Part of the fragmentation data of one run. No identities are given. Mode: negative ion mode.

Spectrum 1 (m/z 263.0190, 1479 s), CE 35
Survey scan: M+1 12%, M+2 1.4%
strong (>30%): 191.045 219.018
medium (5-30%): 235.034

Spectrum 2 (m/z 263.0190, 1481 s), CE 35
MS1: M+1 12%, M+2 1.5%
strong (>30%): 191.045 219.049
medium (5-30%): 234.991

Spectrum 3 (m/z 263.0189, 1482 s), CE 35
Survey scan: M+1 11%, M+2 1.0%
strong (>30%): 191.051 219.019
medium (5-30%): 235.066

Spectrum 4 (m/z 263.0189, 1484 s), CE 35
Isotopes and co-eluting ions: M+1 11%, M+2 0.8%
strong (>30%): 191.047 219.015
medium (5-30%): 235.073

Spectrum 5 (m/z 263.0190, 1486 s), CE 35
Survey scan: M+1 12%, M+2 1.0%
strong (>30%): 191.072 219.048
medium (5-30%): 235.044

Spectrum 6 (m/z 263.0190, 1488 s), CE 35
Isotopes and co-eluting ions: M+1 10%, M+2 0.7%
strong (>30%): 191.040 219.039
medium (5-30%): 234.991

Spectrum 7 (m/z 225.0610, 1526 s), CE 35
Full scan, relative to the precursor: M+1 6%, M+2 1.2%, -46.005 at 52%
strong (>30%): 178.992

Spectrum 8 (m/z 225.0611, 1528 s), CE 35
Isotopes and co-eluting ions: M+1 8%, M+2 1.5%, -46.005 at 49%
strong (>30%): 178.954

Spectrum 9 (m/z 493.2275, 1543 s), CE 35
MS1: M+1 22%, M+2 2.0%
strong (>30%): 446.976
weak (<5%): 315.062

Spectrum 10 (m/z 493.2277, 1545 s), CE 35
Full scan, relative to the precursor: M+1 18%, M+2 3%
strong (>30%): 447.002
weak (<5%): 315.064

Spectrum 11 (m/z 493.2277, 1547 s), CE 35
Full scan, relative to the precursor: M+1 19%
strong (>30%): 446.983
weak (<5%): 315.045

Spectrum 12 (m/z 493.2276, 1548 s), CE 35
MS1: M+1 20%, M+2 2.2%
strong (>30%): 446.987
weak (<5%): 315.114

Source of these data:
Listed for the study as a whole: Jatropha curcas, blank sample
Mass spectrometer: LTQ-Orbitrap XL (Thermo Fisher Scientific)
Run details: isolate: KDRI2022_SE15_JC0002; organism: Jatropha curcas; tissue: fruit; dev stage: stage 2
Project: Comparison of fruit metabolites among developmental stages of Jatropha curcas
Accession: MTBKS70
